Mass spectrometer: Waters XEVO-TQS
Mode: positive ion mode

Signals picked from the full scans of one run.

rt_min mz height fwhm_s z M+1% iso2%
18.66 364.283 3.8e6 22 - - -
18.66 312.692 3.6e6 35 - - -
18.66 164.641 3.6e6 28 - - -
18.66 184.740 3.4e6 16 - - -
18.66 191.205 3.1e6 44 - - -
18.71 135.518 4.3e6 54 - - -
18.71 191.141 3.7e6 79 - - -
18.76 191.845 4.3e6 73 - - -
18.76 223.785 4.1e6 66 - - -
18.76 191.909 4.0e6 89 - - -
18.76 138.014 4.0e6 51 - - -
18.76 364.219 4.0e6 41 - - -
18.76 228.138 3.9e6 54 - - -
18.76 167.906 3.9e6 35 - - -
18.76 294.962 3.8e6 19 - - -
18.76 126.876 3.7e6 41 - - -
18.76 127.004 3.7e6 28 - - -
18.76 280.048 3.6e6 35 - - -
18.76 200.870 3.6e6 25 - - -
18.76 225.001 3.5e6 32 - - -
18.81 294.770 4.3e6 60 - - -
18.81 312.884 4.0e6 47 - - -
18.81 275.888 4.0e6 44 - - -
18.81 182.820 3.8e6 32 - - -
18.81 125.788 3.5e6 25 - - -
18.87 114.203 4.4e6 98 - - -
18.87 193.061 4.1e6 161 - - -
18.87 242.603 4.1e6 47 - - -
18.87 165.089 4.1e6 98 - - -
18.87 168.098 3.7e6 44 - - -
18.92 139.230 4.4e6 41 - - -
18.92 195.237 4.1e6 54 - - -
18.92 184.100 3.8e6 19 - - -
18.92 206.759 3.7e6 44 - - -
18.97 168.034 4.1e6 41 - - -
18.97 142.174 3.5e6 16 - - -
19.02 361.147 4.4e6 57 - - -
19.02 200.806 4.2e6 35 - - -
19.02 153.952 4.1e6 38 - - -
19.02 206.695 3.7e6 41 - - -
19.02 165.217 3.2e6 16 - - -
19.08 275.952 4.2e6 98 - - -
19.08 170.978 4.2e6 22 - - -
19.08 194.917 3.9e6 117 - - -
19.08 192.805 3.7e6 35 - - -
19.13 361.019 3.9e6 44 - - -
19.18 152.096 4.0e6 51 - - -
19.18 138.142 3.6e6 41 - - -
19.18 166.306 3.6e6 32 - - -
19.18 239.019 3.4e6 25 - - -
19.18 109.978 3.2e6 19 - - -
19.24 126.236 4.3e6 89 - - -
19.24 192.933 4.1e6 19 - - -
19.24 154.016 3.9e6 41 - - -
19.24 166.242 3.8e6 28 - - -
19.29 191.973 4.3e6 108 - - -
19.29 201.766 4.2e6 51 - - -
19.29 146.015 4.1e6 32 - - -
19.29 167.778 3.4e6 25 - - -
19.34 226.985 4.1e6 47 - - -
19.34 190.949 4.1e6 66 - - -
19.34 137.822 3.8e6 44 - - -
19.34 153.056 3.8e6 32 - - -
19.34 295.154 3.6e6 32 - - -
19.39 192.037 4.3e6 149 - - -
19.39 125.916 4.3e6 196 - - -
19.39 354.234 4.3e6 35 - - -
19.39 206.695 4.0e6 35 - - -
19.39 184.740 3.6e6 32 - - -
19.39 148.703 3.5e6 19 - - -
19.45 171.042 4.2e6 63 - - -
19.45 152.928 4.2e6 38 - - -
19.45 152.032 4.1e6 47 - - -
19.45 135.518 3.9e6 47 - - -
19.45 163.105 3.8e6 70 - - -
19.45 149.151 3.7e6 35 - - -
19.50 280.048 3.8e6 32 - - -
19.55 114.075 4.3e6 114 - - -
19.55 224.041 4.3e6 152 - - -
19.55 127.068 4.2e6 76 - - -
19.55 110.106 3.7e6 28 - - -
19.60 337.272 3.9e6 28 - - -
19.60 113.819 3.8e6 35 - - -
19.60 191.077 3.8e6 35 - - -
19.60 312.628 3.3e6 22 - - -
19.66 191.013 4.4e6 44 - - -
19.66 113.947 4.4e6 108 - - -
19.66 153.120 4.1e6 60 - - -
19.66 148.767 4.1e6 19 - - -
19.66 118.171 3.6e6 32 - - -
19.71 279.856 4.0e6 54 - - -
19.71 171.170 4.0e6 22 - - -
19.71 274.544 3.8e6 32 - - -
19.71 304.755 3.7e6 22 - - -
19.71 314.101 3.5e6 22 - - -
19.76 167.970 4.1e6 25 - - -
19.76 368.188 3.9e6 28 - - -
19.82 184.932 4.0e6 25 - - -
19.82 125.788 4.0e6 60 - - -
19.87 211.687 4.3e6 25 - - -
19.87 208.999 4.1e6 51 - - -
19.87 192.037 4.1e6 19 - - -
19.87 336.632 3.8e6 28 - - -
19.87 192.805 3.7e6 25 - - -
19.92 314.165 4.0e6 25 - - -
19.97 294.898 4.1e6 174 - - -
19.97 223.849 3.9e6 16 - - -
19.97 170.914 3.7e6 28 - - -
20.03 224.169 4.3e6 22 - - -
20.08 224.105 4.2e6 19 - - -
20.13 182.564 3.7e6 25 - - -
20.18 338.296 4.3e6 28 - - -
20.18 139.422 4.2e6 22 - - -
20.18 142.238 4.2e6 28 - - -
20.24 252.845 4.1e6 19 - - -
20.29 226.921 4.1e6 98 - - -
20.29 97.689 3.7e6 19 - - -
20.29 295.154 3.6e6 28 - - -
20.34 243.372 4.0e6 25 - - -
20.40 162.977 3.8e6 16 - - -
20.40 125.724 3.7e6 28 - - -
20.40 313.717 3.5e6 38 - - -
20.45 304.948 4.2e6 19 - - -
20.45 227.113 3.9e6 98 - - -
20.45 224.041 3.5e6 16 - - -
20.55 227.689 4.2e6 38 - - -
20.55 170.978 3.8e6 70 - - -
20.55 166.690 3.5e6 16 - - -
20.61 209.127 4.3e6 25 - - -
20.61 364.219 4.0e6 28 - - -
20.66 114.075 4.4e6 63 - - -
20.66 127.132 4.3e6 41 - - -
20.66 354.170 4.0e6 25 - - -
20.66 191.973 3.6e6 44 - - -
20.71 195.109 3.9e6 22 - - -
20.71 121.564 3.9e6 79 - - -
20.76 275.312 4.2e6 22 - - -
20.76 146.207 3.8e6 73 - - -
20.82 118.107 4.2e6 41 - - -
20.87 185.252 4.2e6 38 - - -
20.98 363.771 4.3e6 25 - - -
21.03 167.906 4.2e6 35 - - -
21.03 136.990 3.9e6 22 - - -
21.08 225.065 4.2e6 28 - - -
21.13 125.916 3.9e6 41 - - -
21.19 59.924 4.3e6 44 - - -
21.24 216.744 3.9e6 19 - - -
21.29 204.134 4.2e6 22 - - -
21.29 126.876 4.0e6 44 - - -
21.29 337.080 3.6e6 19 - - -
21.34 359.803 4.2e6 38 - - -
21.34 345.529 4.0e6 111 - - -
21.40 166.690 4.3e6 35 - - -
21.45 203.750 4.2e6 32 - - -
21.45 314.037 4.0e6 16 - - -
21.66 203.942 4.2e6 32 - - -
21.71 364.155 3.9e6 32 - - -
21.77 122.332 4.3e6 22 - - -
21.92 187.108 4.3e6 22 - - -
21.98 229.034 4.3e6 38 - - -
22.08 186.788 4.4e6 19 - - -
22.14 203.238 4.2e6 25 - - -
22.24 59.988 4.2e6 19 - - -
22.24 167.842 4.1e6 16 - - -
22.29 336.952 4.2e6 32 - - -
22.29 360.059 4.0e6 16 - - -
22.40 195.941 4.1e6 28 - - -
22.40 206.887 4.1e6 32 - - -
22.45 194.981 4.1e6 28 - - -
22.50 229.034 4.1e6 19 - - -
22.61 135.774 4.2e6 41 - - -
22.61 228.778 4.1e6 25 - - -
22.61 204.198 4.0e6 22 - - -
22.77 228.906 4.1e6 22 - - -
22.93 360.123 4.2e6 28 - - -
22.98 206.823 4.1e6 16 - - -
23.08 157.088 4.2e6 35 - - -
23.24 158.817 4.2e6 32 - - -
23.30 139.358 4.4e6 19 - - -
23.45 206.759 4.3e6 16 - - -
23.45 142.686 4.1e6 51 - - -
23.56 206.823 4.3e6 13 - - -
23.56 167.842 3.8e6 16 - - -
23.61 337.016 4.0e6 22 - - -
23.66 345.017 4.2e6 19 - - -
23.66 158.561 4.0e6 28 - - -
23.77 184.612 4.4e6 54 - - -
23.77 142.622 4.2e6 57 - - -
23.88 158.369 4.4e6 32 - - -
23.88 185.252 3.9e6 32 - - -
23.93 165.601 3.9e6 25 - - -
23.98 202.470 4.0e6 35 - - -
24.09 102.169 4.2e6 28 - - -
24.14 344.697 4.3e6 22 - - -
24.19 337.080 4.0e6 22 - - -
24.19 333.495 4.0e6 16 - - -
24.24 212.199 4.0e6 44 - - -
24.24 363.899 3.6e6 25 - - -
24.30 344.761 4.2e6 22 - - -
24.30 144.095 3.9e6 19 - - -
24.30 124.956 3.8e6 16 - - -
24.35 307.252 4.4e6 38 - - -
24.35 176.803 4.4e6 57 - - -
24.46 304.883 3.6e6 28 - - -
24.61 161.697 4.0e6 32 - - -
24.67 177.123 4.4e6 66 - - -
24.67 305.011 4.2e6 63 - - -
